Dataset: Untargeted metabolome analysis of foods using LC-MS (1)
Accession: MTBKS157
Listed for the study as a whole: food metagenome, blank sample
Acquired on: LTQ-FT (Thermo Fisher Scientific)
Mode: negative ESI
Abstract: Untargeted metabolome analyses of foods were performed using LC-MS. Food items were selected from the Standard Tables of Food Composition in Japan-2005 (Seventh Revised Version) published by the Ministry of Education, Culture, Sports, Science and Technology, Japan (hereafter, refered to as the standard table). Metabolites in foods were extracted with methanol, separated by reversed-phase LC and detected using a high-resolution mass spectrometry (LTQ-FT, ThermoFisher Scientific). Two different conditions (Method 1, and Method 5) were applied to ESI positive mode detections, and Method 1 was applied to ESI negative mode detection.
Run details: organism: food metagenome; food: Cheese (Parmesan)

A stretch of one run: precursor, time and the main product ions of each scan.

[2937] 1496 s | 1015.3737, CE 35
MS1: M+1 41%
vs (over 70%)	740.2406
s (30 to 70%)	639.2668,925.3715
m (10 to 30%)	698.3375
w (up to 10%)	597.3196,865.3794

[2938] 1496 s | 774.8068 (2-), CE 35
vs (over 70%)	629.3443,1259.5594
m (10 to 30%)	290.0816,642.4411,744.0464,753.0088
w (up to 10%)	609.1492,620.4346

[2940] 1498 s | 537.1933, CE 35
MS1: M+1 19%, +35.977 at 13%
vs (over 70%)	436.1719
m (10 to 30%)	219.9971,344.9659,446.9791
w (up to 10%)	226.0928,376.2105,417.9697,519.3264

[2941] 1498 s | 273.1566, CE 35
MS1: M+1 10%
vs (over 70%)	231.1794
m (10 to 30%)	213.1595,256.1163
w (up to 10%)	187.2128

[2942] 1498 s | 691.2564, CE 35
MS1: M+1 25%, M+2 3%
vs (over 70%)	308.1950
m (10 to 30%)	290.2130,466.2625
w (up to 10%)	197.9203,364.0956,507.9113,526.2511,654.5460

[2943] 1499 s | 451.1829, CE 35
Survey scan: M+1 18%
vs (over 70%)	225.1239
w (up to 10%)	286.0897,415.2032,433.2773

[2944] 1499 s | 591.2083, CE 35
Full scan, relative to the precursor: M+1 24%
vs (over 70%)	573.2388
w (up to 10%)	427.1928,555.1210

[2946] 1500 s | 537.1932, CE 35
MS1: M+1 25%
vs (over 70%)	436.1843
m (10 to 30%)	345.0291
w (up to 10%)	219.9186,446.7820,519.1918

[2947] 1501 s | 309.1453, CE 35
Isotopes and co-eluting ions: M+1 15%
vs (over 70%)	247.1722
m (10 to 30%)	145.0006,157.1002,163.0151,265.2714,291.1414
w (up to 10%)	173.1218,273.2016

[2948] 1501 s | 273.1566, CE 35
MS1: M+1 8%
vs (over 70%)	231.0946
m (10 to 30%)	213.2045,256.1655
w (up to 10%)	187.2100

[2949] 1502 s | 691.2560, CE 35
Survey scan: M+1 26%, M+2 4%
vs (over 70%)	308.1667
m (10 to 30%)	290.2672,466.1479
w (up to 10%)	248.0388,526.0969,653.4020,654.5825

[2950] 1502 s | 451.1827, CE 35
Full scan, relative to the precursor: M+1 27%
vs (over 70%)	225.1676
w (up to 10%)	181.0875

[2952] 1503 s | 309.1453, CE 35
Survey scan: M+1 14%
vs (over 70%)	247.1595
m (10 to 30%)	145.0303,157.0099,162.9711,265.2465,291.1771

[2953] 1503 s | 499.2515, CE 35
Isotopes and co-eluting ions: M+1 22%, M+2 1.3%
vs (over 70%)	273.2440,469.4008
s (30 to 70%)	201.1560,297.1300
m (10 to 30%)	171.0493,298.2033,334.1453,412.2589,481.3034
w (up to 10%)	438.4091

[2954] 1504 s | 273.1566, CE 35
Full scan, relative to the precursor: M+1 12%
vs (over 70%)	231.1158
m (10 to 30%)	213.1154,256.2300

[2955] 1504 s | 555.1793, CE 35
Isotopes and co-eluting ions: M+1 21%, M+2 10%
vs (over 70%)	277.1616
w (up to 10%)	259.2610,389.1254,511.0182,519.3647,537.3871

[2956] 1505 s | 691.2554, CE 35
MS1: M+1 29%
vs (over 70%)	308.2253
m (10 to 30%)	290.2487
w (up to 10%)	228.2317,247.9691,466.2148,526.0571,654.5568,655.3943,672.6318

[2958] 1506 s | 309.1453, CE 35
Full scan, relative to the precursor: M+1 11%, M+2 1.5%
vs (over 70%)	247.1414
m (10 to 30%)	145.0960,157.0209,163.0304,265.1875
w (up to 10%)	291.2372

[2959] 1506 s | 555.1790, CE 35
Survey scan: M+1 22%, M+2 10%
vs (over 70%)	277.1516
m (10 to 30%)	259.0582
w (up to 10%)	241.0971,389.0857,390.1494,409.2166,509.2166,511.2403,517.7568,519.2263

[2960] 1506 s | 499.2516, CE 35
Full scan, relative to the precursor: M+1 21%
vs (over 70%)	201.1354,469.3947
s (30 to 70%)	273.2515
m (10 to 30%)	171.0496,200.1384,297.1432,334.2166,412.3126,481.2776
w (up to 10%)	298.0697

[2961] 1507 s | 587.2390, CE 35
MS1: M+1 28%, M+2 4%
vs (over 70%)	277.1797
m (10 to 30%)	568.3588,569.2612
w (up to 10%)	242.1608,259.1721,288.1369,399.1501,541.2364,543.4995,544.3940,551.2512,570.4223

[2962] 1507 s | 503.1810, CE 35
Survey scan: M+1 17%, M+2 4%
vs (over 70%)	277.2112
m (10 to 30%)	485.2711
w (up to 10%)	209.2505,242.0241,259.1238,299.3480,338.0743,413.2561,462.4239,467.2781

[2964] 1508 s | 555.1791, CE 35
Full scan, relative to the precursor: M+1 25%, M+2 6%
vs (over 70%)	277.1679
m (10 to 30%)	259.1274
w (up to 10%)	389.0708,519.1453,537.1890,538.5327

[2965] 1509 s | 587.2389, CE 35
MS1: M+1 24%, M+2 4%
vs (over 70%)	277.1556
m (10 to 30%)	568.2307,569.3292
w (up to 10%)	242.1314,259.1289,471.4258,570.4196

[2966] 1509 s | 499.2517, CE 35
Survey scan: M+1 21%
vs (over 70%)	201.0768,469.3349
s (30 to 70%)	171.0957,273.2576
m (10 to 30%)	200.2088,297.1471,298.1750,334.2094,412.2885,481.2664
w (up to 10%)	451.3694,482.0978

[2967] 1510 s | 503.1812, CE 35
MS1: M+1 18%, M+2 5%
vs (over 70%)	277.1584
m (10 to 30%)	299.1495,300.1377,338.0331,484.4616,485.4348
w (up to 10%)	316.9702,346.0840,363.2950,390.2177,459.2404,466.7235

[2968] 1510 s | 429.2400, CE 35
vs (over 70%)	385.2290
m (10 to 30%)	341.2497
w (up to 10%)	383.2083

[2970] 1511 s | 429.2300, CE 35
vs (over 70%)	385.2769
m (10 to 30%)	341.2759
w (up to 10%)	383.1039

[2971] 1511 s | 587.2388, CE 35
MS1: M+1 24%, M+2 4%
vs (over 70%)	277.0823,568.2729
s (30 to 70%)	569.3612
m (10 to 30%)	224.0217,241.9818,288.2680,570.4311
w (up to 10%)	167.0021,259.0455,325.3635,395.2559,471.3186,544.2373

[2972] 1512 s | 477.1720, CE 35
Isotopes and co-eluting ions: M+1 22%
vs (over 70%)	274.1249
s (30 to 70%)	256.1808,435.3058
w (up to 10%)	183.9207,202.0922,257.2375,347.2076,417.1696

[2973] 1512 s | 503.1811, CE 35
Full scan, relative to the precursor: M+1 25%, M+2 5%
vs (over 70%)	277.1771
m (10 to 30%)	338.1161
w (up to 10%)	259.1878,300.1775,343.2442,372.4170,384.2681,401.3062,413.0829,438.3220,467.8020,484.4616,485.5114

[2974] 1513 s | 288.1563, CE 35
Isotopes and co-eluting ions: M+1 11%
vs (over 70%)	244.1150
m (10 to 30%)	213.1903
w (up to 10%)	200.1593

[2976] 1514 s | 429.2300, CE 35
vs (over 70%)	385.2617
m (10 to 30%)	341.3390,383.1185

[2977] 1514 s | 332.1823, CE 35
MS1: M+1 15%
vs (over 70%)	288.2029
m (10 to 30%)	231.1930,244.2057

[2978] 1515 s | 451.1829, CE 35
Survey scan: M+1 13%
vs (over 70%)	225.0783
w (up to 10%)	181.1197

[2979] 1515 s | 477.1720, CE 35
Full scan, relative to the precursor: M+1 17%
vs (over 70%)	274.1294
s (30 to 70%)	256.2072,435.2577
w (up to 10%)	184.0558,202.0784,417.2211

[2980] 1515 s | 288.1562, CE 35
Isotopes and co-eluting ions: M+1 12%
vs (over 70%)	244.1781
m (10 to 30%)	213.1043
w (up to 10%)	200.0602

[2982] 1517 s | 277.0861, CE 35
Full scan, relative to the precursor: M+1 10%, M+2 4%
vs (over 70%)	127.9251,259.0740
w (up to 10%)	241.1476

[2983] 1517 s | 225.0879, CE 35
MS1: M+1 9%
vs (over 70%)	181.0379

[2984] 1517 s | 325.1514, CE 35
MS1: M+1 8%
vs (over 70%)	153.9922
m (10 to 30%)	218.0894,263.1841,307.1453
w (up to 10%)	174.1183,235.2413,281.0764

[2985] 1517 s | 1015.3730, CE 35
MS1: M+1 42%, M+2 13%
vs (over 70%)	740.2230
s (30 to 70%)	639.2709,925.3547
w (up to 10%)	597.1749,698.2374,865.3956

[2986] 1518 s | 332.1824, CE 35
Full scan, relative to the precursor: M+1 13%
vs (over 70%)	288.1666
w (up to 10%)	231.1005,244.0844

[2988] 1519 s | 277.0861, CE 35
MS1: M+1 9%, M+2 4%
vs (over 70%)	127.9496,259.0436
w (up to 10%)	241.1539

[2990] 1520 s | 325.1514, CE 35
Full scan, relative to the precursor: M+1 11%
vs (over 70%)	153.9929
m (10 to 30%)	218.1249,307.1875
w (up to 10%)	174.1486,263.1554,281.2403

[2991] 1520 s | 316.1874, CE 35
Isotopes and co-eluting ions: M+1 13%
vs (over 70%)	145.0847
m (10 to 30%)	169.9982,272.2028,286.2434
w (up to 10%)	152.0655,200.1555,244.2225,298.0783

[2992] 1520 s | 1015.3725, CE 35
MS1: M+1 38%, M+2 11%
vs (over 70%)	740.2269
s (30 to 70%)	639.2301,925.2601
w (up to 10%)	597.2944,698.2493,865.3569

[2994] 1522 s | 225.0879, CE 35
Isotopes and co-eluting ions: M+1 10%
vs (over 70%)	181.0673

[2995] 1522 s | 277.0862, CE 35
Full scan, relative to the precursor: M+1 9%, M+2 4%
vs (over 70%)	127.9561,259.0857

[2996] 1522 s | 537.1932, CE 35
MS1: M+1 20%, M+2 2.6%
vs (over 70%)	436.2380
w (up to 10%)	418.1434

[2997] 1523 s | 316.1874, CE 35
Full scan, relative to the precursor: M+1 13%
vs (over 70%)	145.0136
m (10 to 30%)	169.9417,272.1853,286.2033
w (up to 10%)	152.0706,200.2395,229.2259,244.1957,298.2271

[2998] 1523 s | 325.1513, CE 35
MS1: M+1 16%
vs (over 70%)	154.0651
m (10 to 30%)	218.0790,263.1200,281.1480,307.2519
w (up to 10%)	174.1582

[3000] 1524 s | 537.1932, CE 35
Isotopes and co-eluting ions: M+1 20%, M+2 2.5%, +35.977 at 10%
vs (over 70%)	436.2003
w (up to 10%)	418.1731

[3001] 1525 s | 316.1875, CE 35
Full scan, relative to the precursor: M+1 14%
vs (over 70%)	144.9997
s (30 to 70%)	286.1871
m (10 to 30%)	169.8875,229.2736,272.1283
w (up to 10%)	152.0004,200.1605,254.1740,298.1485

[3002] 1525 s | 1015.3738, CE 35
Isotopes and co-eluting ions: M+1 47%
vs (over 70%)	740.3115
s (30 to 70%)	639.2557,925.2352
w (up to 10%)	579.4106,597.4062

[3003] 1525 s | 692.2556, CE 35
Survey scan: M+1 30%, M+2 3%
vs (over 70%)	674.2838
w (up to 10%)	427.2724

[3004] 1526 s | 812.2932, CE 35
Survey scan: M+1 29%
vs (over 70%)	537.2085
s (30 to 70%)	436.2902,722.2265
w (up to 10%)	662.3953

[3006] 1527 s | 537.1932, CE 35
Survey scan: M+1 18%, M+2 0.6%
vs (over 70%)	436.2666
w (up to 10%)	418.2300

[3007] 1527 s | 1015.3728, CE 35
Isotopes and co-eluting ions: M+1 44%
vs (over 70%)	741.3646
s (30 to 70%)	640.2888,740.3766,926.2679
m (10 to 30%)	639.2232,925.2694
w (up to 10%)	699.2893,866.3933

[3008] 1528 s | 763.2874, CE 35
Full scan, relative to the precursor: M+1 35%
vs (over 70%)	537.2040
m (10 to 30%)	436.2778

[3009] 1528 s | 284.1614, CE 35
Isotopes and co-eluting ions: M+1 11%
vs (over 70%)	209.2073,240.2485
m (10 to 30%)	226.1478
w (up to 10%)	266.2487

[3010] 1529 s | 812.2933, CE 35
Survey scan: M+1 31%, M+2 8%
vs (over 70%)	537.2031
s (30 to 70%)	436.2064,722.2372
w (up to 10%)	376.1669,721.6254

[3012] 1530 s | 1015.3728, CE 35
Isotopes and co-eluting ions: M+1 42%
vs (over 70%)	741.2648
s (30 to 70%)	740.2674,926.2461
m (10 to 30%)	639.2967,640.4343,925.4130

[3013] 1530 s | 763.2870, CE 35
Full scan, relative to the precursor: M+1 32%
vs (over 70%)	537.0764
m (10 to 30%)	436.1549

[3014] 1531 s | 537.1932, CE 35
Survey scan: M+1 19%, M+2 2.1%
vs (over 70%)	436.1638
s (30 to 70%)	437.1635

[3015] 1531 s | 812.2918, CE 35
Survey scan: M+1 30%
vs (over 70%)	537.2127
s (30 to 70%)	436.1040,722.1982
w (up to 10%)	662.2277

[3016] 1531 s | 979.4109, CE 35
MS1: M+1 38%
vs (over 70%)	531.2432
m (10 to 30%)	513.3043
w (up to 10%)	416.2892,961.4001

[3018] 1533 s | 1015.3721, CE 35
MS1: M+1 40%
vs (over 70%)	740.2753,741.3116
s (30 to 70%)	639.3000,925.2229,926.2640
m (10 to 30%)	640.4240
w (up to 10%)	866.3798

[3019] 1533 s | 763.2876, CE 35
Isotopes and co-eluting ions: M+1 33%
vs (over 70%)	537.2220
m (10 to 30%)	436.2599

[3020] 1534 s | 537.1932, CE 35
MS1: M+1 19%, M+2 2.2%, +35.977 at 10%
vs (over 70%)	436.1771
s (30 to 70%)	437.2360

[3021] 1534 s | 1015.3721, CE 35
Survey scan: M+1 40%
vs (over 70%)	741.2512,742.3026,927.2925
s (30 to 70%)	740.2148
m (10 to 30%)	639.2700,640.3337,641.3864,926.2247
w (up to 10%)	813.7137,867.2296

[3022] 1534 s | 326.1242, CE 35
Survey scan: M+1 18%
vs (over 70%)	235.9721,278.2052
s (30 to 70%)	282.2247
m (10 to 30%)	164.0592,266.2512,308.2025
w (up to 10%)	144.8843,154.0255,180.2136,206.1123,223.1396,225.1090,268.3011,290.2419

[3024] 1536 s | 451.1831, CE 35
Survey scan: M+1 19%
vs (over 70%)	225.1351
w (up to 10%)	181.0461

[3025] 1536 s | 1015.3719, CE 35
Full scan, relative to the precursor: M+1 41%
vs (over 70%)	741.2660,742.2314
s (30 to 70%)	640.3069,740.2349,926.2615,927.3413
m (10 to 30%)	639.3247,641.3086
w (up to 10%)	813.7736,867.3459,925.3527

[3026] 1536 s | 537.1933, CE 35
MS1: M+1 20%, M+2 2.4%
vs (over 70%)	436.2128
s (30 to 70%)	437.1859

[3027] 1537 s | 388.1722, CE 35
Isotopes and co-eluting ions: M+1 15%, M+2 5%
vs (over 70%)	241.1659,259.1295
s (30 to 70%)	370.3072
m (10 to 30%)	128.0058,344.1963
w (up to 10%)	146.0193,369.1907

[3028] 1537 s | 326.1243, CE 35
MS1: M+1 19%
vs (over 70%)	236.0798,278.1862,282.1860
m (10 to 30%)	164.0802,308.3350
w (up to 10%)	154.0000,223.2612,225.0110,266.0836,268.1583

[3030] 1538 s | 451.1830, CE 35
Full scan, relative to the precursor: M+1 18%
vs (over 70%)	225.0723
w (up to 10%)	181.0623

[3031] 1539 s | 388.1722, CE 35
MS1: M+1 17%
vs (over 70%)	259.2079
s (30 to 70%)	241.1911,370.3017
m (10 to 30%)	128.0004,344.1470
w (up to 10%)	145.9839,369.3749

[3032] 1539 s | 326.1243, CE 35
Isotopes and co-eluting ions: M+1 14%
vs (over 70%)	236.0225,278.0665,282.2114
s (30 to 70%)	164.0666
m (10 to 30%)	266.1137,268.0994,308.1261
w (up to 10%)	117.9837,160.9903,206.0214,223.1192,225.1853,248.0353,258.2328

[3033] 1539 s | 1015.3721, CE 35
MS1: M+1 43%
vs (over 70%)	742.2856,927.2280
s (30 to 70%)	640.3055,641.3156,740.2177,741.2875,926.4141
m (10 to 30%)	639.3436,925.4491
w (up to 10%)	813.3596,814.0361,867.4303

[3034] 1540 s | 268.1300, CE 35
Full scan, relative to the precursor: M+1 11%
vs (over 70%)	188.0988,250.1856
s (30 to 70%)	154.0937,207.1765,224.1450
m (10 to 30%)	109.9521,131.0113,170.1123,179.1351
w (up to 10%)	206.0570

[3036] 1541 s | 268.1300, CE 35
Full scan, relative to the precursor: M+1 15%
vs (over 70%)	188.1483,250.1362
s (30 to 70%)	154.0682,207.1463,224.1469
m (10 to 30%)	109.9826,131.0584,170.0088,179.1705
w (up to 10%)	164.0458,205.9589

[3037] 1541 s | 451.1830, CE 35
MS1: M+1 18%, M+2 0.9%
vs (over 70%)	225.1075
w (up to 10%)	181.0605

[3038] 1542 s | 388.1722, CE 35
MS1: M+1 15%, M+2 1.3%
vs (over 70%)	241.2047,259.2406
s (30 to 70%)	370.2433
m (10 to 30%)	127.8969,344.1834
w (up to 10%)	145.9747,342.0081,369.3261

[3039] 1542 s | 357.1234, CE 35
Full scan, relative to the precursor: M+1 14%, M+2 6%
vs (over 70%)	154.0475
m (10 to 30%)	202.0227,250.1082,339.1680
w (up to 10%)	137.0819,206.0906,286.1947,313.1988

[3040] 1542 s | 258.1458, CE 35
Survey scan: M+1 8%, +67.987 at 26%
vs (over 70%)	130.0530
s (30 to 70%)	197.0959,241.1940
m (10 to 30%)	196.1205
w (up to 10%)	185.9831,214.1709

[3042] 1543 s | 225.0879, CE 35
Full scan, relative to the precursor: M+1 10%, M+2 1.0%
vs (over 70%)	181.0208

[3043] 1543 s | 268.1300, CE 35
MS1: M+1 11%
vs (over 70%)	188.0719,250.1940
s (30 to 70%)	153.9872,207.0769,224.1933
m (10 to 30%)	109.9013,170.0911,179.1456
w (up to 10%)	131.0568,164.0890,206.0739

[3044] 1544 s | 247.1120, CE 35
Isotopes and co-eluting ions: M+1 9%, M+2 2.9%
vs (over 70%)	199.0532
m (10 to 30%)	155.0531
w (up to 10%)	148.0003

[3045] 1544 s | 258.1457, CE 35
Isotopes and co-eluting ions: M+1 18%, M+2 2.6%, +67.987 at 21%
vs (over 70%)	130.0032
s (30 to 70%)	197.1046,241.0854
m (10 to 30%)	196.0563
w (up to 10%)	127.0493,185.9480,214.1918

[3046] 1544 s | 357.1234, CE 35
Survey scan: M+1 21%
vs (over 70%)	154.0211
m (10 to 30%)	250.0723,313.2791,339.2605
w (up to 10%)	137.0835,202.1574,295.2079
